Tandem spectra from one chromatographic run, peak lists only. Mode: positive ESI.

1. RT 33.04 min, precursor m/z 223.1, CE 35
{"mz_array": [207.1, 208.1, 209.1, 183.0], "intensity_array": [100, 18, 8, 3]}

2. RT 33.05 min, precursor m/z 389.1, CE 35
{"mz_array": [296.9, 371.0, 149.1, 166.9, 223.2, 133.1, 325.4, 281.2, 343.0], "intensity_array": [100, 16, 11, 10, 8, 4, 3, 3, 2]}

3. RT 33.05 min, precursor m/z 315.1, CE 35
{"mz_array": [297.1, 274.0, 296.4, 279.2, 223.1, 291.6, 269.3, 273.4, 303.2, 298.9, 227.1, 314.8, 255.0, 306.8], "intensity_array": [100, 19, 11, 9, 9, 9, 8, 6, 5, 5, 5, 5, 5, 4]}

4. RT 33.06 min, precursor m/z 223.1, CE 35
{"mz_array": [208.1, 183.0, 207.3, 210.0], "intensity_array": [100, 20, 10, 9]}

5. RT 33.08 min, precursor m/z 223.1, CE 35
{"mz_array": [207.1, 208.1, 209.1, 183.1], "intensity_array": [100, 17, 8, 4]}

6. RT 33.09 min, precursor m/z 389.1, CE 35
{"mz_array": [297.0, 371.1, 149.1, 166.9, 223.1, 281.1, 133.0, 325.3, 372.2], "intensity_array": [100, 18, 9, 8, 5, 3, 3, 3, 3]}

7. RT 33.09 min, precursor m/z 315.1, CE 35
{"mz_array": [297.0, 274.0, 298.4, 223.1, 270.2, 269.0, 294.5, 273.0, 261.2, 279.3, 287.3, 210.2, 185.0, 224.9], "intensity_array": [100, 22, 16, 12, 9, 8, 7, 7, 6, 6, 6, 5, 5, 5]}

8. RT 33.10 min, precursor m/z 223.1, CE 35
{"mz_array": [208.1, 183.0, 210.1, 207.1], "intensity_array": [100, 17, 9, 7]}

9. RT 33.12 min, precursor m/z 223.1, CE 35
{"mz_array": [207.2, 208.1, 209.1, 183.0], "intensity_array": [100, 15, 8, 3]}

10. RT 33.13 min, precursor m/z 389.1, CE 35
{"mz_array": [297.0, 371.1, 149.1, 166.9, 223.2, 325.0, 281.2, 326.1, 370.4, 342.7, 133.1], "intensity_array": [100, 21, 19, 12, 8, 4, 4, 4, 3, 2, 2]}

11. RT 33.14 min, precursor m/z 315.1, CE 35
{"mz_array": [297.1, 273.9, 286.1, 279.2, 296.4, 269.1, 255.4, 314.9, 223.2, 270.2, 283.0, 272.9, 216.9, 287.3], "intensity_array": [100, 23, 14, 9, 8, 8, 7, 7, 7, 6, 6, 6, 5, 5]}

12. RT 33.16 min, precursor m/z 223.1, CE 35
{"mz_array": [207.0, 208.1, 209.1, 183.0, 210.0], "intensity_array": [100, 21, 9, 3, 2]}

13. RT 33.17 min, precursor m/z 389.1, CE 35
{"mz_array": [297.1, 370.9, 296.4, 149.1, 166.9, 223.1, 343.2, 281.2, 353.1, 335.0, 133.1, 325.0, 347.2, 347.9], "intensity_array": [100, 23, 17, 15, 7, 6, 5, 4, 4, 3, 3, 3, 2, 2]}

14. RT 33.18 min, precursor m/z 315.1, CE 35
{"mz_array": [297.0, 273.8, 279.2, 296.3, 269.1, 287.1, 223.1, 303.9, 187.2, 271.2, 270.3, 306.2, 207.2, 298.9], "intensity_array": [100, 18, 10, 8, 7, 6, 6, 4, 3, 3, 3, 2, 2, 2]}

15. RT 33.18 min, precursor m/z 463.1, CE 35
{"mz_array": [444.6, 421.7, 445.4, 427.3, 371.4, 208.0, 281.1, 296.9, 422.3, 287.1, 151.3, 253.0, 403.5, 401.1], "intensity_array": [100, 35, 27, 17, 14, 13, 13, 12, 11, 11, 11, 10, 9, 9]}

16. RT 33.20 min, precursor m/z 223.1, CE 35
{"mz_array": [207.1, 208.1, 209.1, 183.0], "intensity_array": [100, 19, 9, 4]}

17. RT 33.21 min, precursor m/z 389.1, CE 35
{"mz_array": [297.0, 371.1, 149.0, 166.8, 223.2, 325.0, 353.2, 326.1, 281.2, 370.4], "intensity_array": [100, 22, 15, 8, 5, 4, 3, 3, 3, 2]}

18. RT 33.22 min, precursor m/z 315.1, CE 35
{"mz_array": [297.0, 274.0, 223.2, 255.2, 269.2, 300.2, 237.5, 298.1, 95.1, 299.1, 277.2, 287.3, 244.4, 228.6], "intensity_array": [100, 19, 6, 6, 6, 4, 4, 3, 3, 3, 3, 3, 3, 2]}

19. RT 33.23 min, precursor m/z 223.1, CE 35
{"mz_array": [208.0, 183.1, 210.1], "intensity_array": [100, 19, 7]}

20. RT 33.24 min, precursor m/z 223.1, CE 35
{"mz_array": [207.1, 208.1, 209.0, 183.1], "intensity_array": [100, 17, 10, 4]}

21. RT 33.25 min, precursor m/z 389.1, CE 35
{"mz_array": [297.0, 371.1, 149.1, 167.0, 223.2, 281.2, 325.1, 353.1, 343.1], "intensity_array": [100, 18, 13, 9, 6, 4, 4, 3, 2]}

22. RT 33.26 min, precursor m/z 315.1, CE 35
{"mz_array": [297.1, 223.1, 273.8, 269.2, 296.3, 270.2, 255.3, 177.3, 287.1, 271.4, 245.3, 121.0, 199.1, 257.3], "intensity_array": [100, 27, 26, 13, 13, 12, 10, 10, 7, 7, 5, 5, 5, 5]}

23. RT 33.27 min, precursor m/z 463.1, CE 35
{"mz_array": [444.8, 422.2, 421.1, 245.1, 403.1, 442.3, 427.0, 445.8, 417.2, 399.7, 371.0, 435.2, 439.4, 447.8], "intensity_array": [100, 50, 17, 13, 12, 12, 11, 10, 10, 9, 9, 9, 8, 7]}

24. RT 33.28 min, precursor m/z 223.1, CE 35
{"mz_array": [207.1, 208.1, 209.1, 182.9], "intensity_array": [100, 20, 9, 4]}

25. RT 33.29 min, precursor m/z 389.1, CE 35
{"mz_array": [297.0, 371.0, 149.1, 296.4, 166.8, 223.2, 171.2, 343.0, 281.1, 254.5, 326.2, 353.3, 325.1], "intensity_array": [100, 17, 17, 16, 9, 8, 4, 3, 3, 3, 2, 2, 2]}

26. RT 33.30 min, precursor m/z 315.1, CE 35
{"mz_array": [297.2, 274.0, 269.2, 223.1, 296.4, 251.7, 271.2, 197.4, 161.4, 273.0, 287.4, 255.4, 231.3, 279.1], "intensity_array": [100, 32, 21, 17, 15, 8, 7, 7, 7, 7, 6, 6, 6, 6]}

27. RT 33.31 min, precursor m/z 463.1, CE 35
{"mz_array": [444.9, 422.1, 371.1, 185.0, 417.2, 427.1, 245.2, 207.2, 421.3, 445.8, 429.1, 399.3, 410.6, 223.0], "intensity_array": [100, 35, 22, 22, 20, 14, 13, 13, 13, 10, 9, 8, 7, 7]}

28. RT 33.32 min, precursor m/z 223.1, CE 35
{"mz_array": [207.1, 208.1, 209.1, 183.0], "intensity_array": [100, 21, 9, 4]}

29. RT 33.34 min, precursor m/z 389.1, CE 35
{"mz_array": [297.0, 371.2, 149.1, 166.9, 171.3, 223.1, 343.0, 370.2, 281.0, 133.1, 347.9], "intensity_array": [100, 21, 13, 7, 6, 4, 3, 3, 3, 2, 2]}

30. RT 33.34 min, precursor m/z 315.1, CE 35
{"mz_array": [297.1, 274.0, 296.4, 305.6, 223.0, 269.2, 294.5, 270.1, 287.3, 291.9, 185.1, 285.8, 255.2, 299.1], "intensity_array": [100, 33, 24, 11, 10, 10, 9, 8, 7, 7, 7, 6, 6, 6]}

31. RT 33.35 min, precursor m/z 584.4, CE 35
{"mz_array": [397.3, 341.2, 373.1, 371.2, 520.8, 372.3, 323.4, 565.9, 548.4, 298.8, 538.7, 549.3, 357.0, 355.1], "intensity_array": [100, 84, 25, 19, 14, 12, 7, 6, 4, 4, 4, 3, 3, 3]}

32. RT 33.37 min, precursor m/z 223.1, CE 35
{"mz_array": [207.1, 208.1, 209.0, 183.0], "intensity_array": [100, 19, 10, 4]}

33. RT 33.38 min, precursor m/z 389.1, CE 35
{"mz_array": [296.9, 371.0, 149.2, 223.0, 171.3, 167.0, 281.1, 343.2], "intensity_array": [100, 21, 9, 9, 6, 5, 3, 2]}

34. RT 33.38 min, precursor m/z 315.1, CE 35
{"mz_array": [297.0, 274.0, 223.1, 306.9, 273.4, 314.9, 270.4, 292.0, 298.0, 149.4, 269.2, 215.1, 254.9, 250.8], "intensity_array": [100, 14, 12, 9, 9, 6, 6, 5, 5, 4, 4, 3, 3, 2]}

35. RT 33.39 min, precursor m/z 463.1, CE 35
{"mz_array": [444.8, 422.0, 445.5, 398.8, 370.9, 297.2, 427.2, 308.2, 415.9, 441.4, 404.4, 281.1, 289.3, 339.8], "intensity_array": [100, 76, 38, 26, 23, 13, 13, 12, 12, 10, 10, 8, 7, 7]}

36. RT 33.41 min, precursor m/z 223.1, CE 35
{"mz_array": [207.1, 208.1, 209.1, 182.9], "intensity_array": [100, 19, 8, 4]}

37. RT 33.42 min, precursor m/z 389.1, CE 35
{"mz_array": [297.0, 370.9, 149.1, 223.1, 166.8, 325.1, 281.0, 352.9, 171.1, 347.6, 133.1], "intensity_array": [100, 22, 11, 8, 5, 5, 4, 3, 2, 2, 2]}

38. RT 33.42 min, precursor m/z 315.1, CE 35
{"mz_array": [297.0, 296.4, 273.6, 274.2, 223.3, 269.1, 255.3, 279.3, 300.3, 251.2, 299.0, 215.0, 282.9, 298.3], "intensity_array": [100, 22, 22, 13, 12, 10, 8, 7, 7, 6, 5, 5, 4, 4]}

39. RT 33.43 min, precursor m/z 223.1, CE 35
{"mz_array": [208.1, 183.0, 207.4, 210.1], "intensity_array": [100, 22, 12, 11]}

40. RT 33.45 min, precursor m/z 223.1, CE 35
{"mz_array": [207.1, 208.1, 209.0, 183.0], "intensity_array": [100, 20, 10, 4]}

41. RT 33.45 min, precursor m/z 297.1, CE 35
{"mz_array": [281.1], "intensity_array": [100]}

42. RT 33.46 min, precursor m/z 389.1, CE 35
{"mz_array": [297.0, 371.0, 149.1, 167.0, 223.1, 325.1, 370.4, 372.1, 353.2, 326.0], "intensity_array": [100, 17, 9, 6, 6, 4, 4, 3, 3, 2]}

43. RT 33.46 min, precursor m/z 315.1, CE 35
{"mz_array": [297.0, 273.9, 269.1, 305.5, 223.3, 299.1, 272.3, 279.2, 285.1, 217.0, 270.2, 298.2, 287.2, 243.2], "intensity_array": [100, 15, 14, 13, 13, 10, 7, 7, 7, 6, 5, 5, 5, 4]}

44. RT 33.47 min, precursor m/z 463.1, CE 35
{"mz_array": [445.0, 422.1, 371.1, 297.0, 231.1, 445.8, 417.4, 439.0, 426.7, 418.1, 149.3, 399.4, 197.9, 402.9], "intensity_array": [100, 29, 20, 13, 13, 11, 8, 8, 6, 6, 6, 6, 5, 4]}

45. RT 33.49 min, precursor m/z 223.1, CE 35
{"mz_array": [207.1, 208.1, 209.1, 183.0], "intensity_array": [100, 20, 8, 4]}

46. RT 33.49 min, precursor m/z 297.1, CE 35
{"mz_array": [281.1], "intensity_array": [100]}

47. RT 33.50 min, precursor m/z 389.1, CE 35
{"mz_array": [297.0, 371.1, 149.1, 223.1, 166.8, 325.1, 326.1, 348.1, 344.3], "intensity_array": [100, 18, 10, 8, 7, 4, 3, 3, 2]}

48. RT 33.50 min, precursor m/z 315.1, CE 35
{"mz_array": [297.3, 296.6, 274.0, 279.1, 223.2, 272.1, 315.0, 273.3, 291.2, 251.4, 209.4, 294.0, 306.0, 243.1], "intensity_array": [100, 39, 29, 17, 16, 14, 11, 10, 9, 7, 7, 6, 6, 5]}

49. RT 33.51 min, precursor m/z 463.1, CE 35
{"mz_array": [445.0, 421.8, 427.2, 399.6, 444.3, 209.4, 439.5, 429.0, 417.3, 297.1, 371.2, 381.5, 247.4, 448.1], "intensity_array": [100, 27, 9, 8, 8, 7, 6, 6, 6, 6, 6, 5, 4, 4]}

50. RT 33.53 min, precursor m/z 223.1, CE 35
{"mz_array": [207.1, 208.1, 209.1, 183.0], "intensity_array": [100, 19, 9, 5]}

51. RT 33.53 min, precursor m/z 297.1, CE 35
{"mz_array": [281.1], "intensity_array": [100]}

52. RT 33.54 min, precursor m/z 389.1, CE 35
{"mz_array": [297.0, 371.0, 149.1, 166.8, 223.2, 353.1, 325.0, 326.2, 318.1, 281.0, 368.8], "intensity_array": [100, 23, 13, 8, 6, 4, 3, 3, 2, 2, 2]}

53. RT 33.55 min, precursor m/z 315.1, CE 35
{"mz_array": [296.9, 274.0, 297.8, 273.4, 269.2, 279.4, 280.3, 223.1, 270.1, 287.1, 278.8, 252.1, 251.2, 293.7], "intensity_array": [100, 25, 21, 17, 16, 12, 9, 8, 7, 7, 6, 5, 5, 5]}

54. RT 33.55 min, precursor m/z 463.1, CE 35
{"mz_array": [445.0, 421.9, 296.8, 427.1, 447.0, 431.1, 370.8, 397.3, 399.1, 448.8, 337.0, 454.4, 439.8, 207.0], "intensity_array": [100, 54, 16, 13, 10, 9, 7, 7, 6, 6, 6, 6, 5, 5]}

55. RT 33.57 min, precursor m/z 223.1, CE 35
{"mz_array": [207.1, 208.1, 209.1, 182.9], "intensity_array": [100, 19, 8, 4]}

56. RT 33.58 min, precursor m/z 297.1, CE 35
{"mz_array": [281.1], "intensity_array": [100]}

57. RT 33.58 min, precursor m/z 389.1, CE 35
{"mz_array": [297.0, 371.0, 149.2, 167.0, 223.2, 325.1, 281.2, 342.9, 326.2, 361.1], "intensity_array": [100, 17, 10, 7, 7, 5, 4, 4, 2, 2]}

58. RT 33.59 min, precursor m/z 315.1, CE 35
{"mz_array": [296.9, 273.7, 279.2, 298.1, 314.9, 294.4, 271.3, 269.0, 305.5, 269.9, 299.1, 283.1, 306.5, 214.4], "intensity_array": [100, 24, 9, 8, 5, 5, 5, 5, 4, 4, 4, 4, 4, 4]}

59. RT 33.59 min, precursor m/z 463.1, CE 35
{"mz_array": [444.9, 422.2, 446.0, 403.4, 442.6, 427.1, 297.1, 439.5, 417.1, 398.9, 209.1, 268.0, 239.6, 382.2], "intensity_array": [100, 33, 19, 15, 13, 9, 9, 8, 7, 6, 6, 6, 6, 4]}

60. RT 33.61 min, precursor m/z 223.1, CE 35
{"mz_array": [207.1, 208.2, 209.1, 183.0], "intensity_array": [100, 20, 9, 5]}

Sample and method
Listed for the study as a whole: Physcomitrium patens, blank sample
Instrument: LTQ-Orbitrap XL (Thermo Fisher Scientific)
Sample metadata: organism: Physcomitrium patens; tissue: gametophore; treatment: 15N treatment
Study: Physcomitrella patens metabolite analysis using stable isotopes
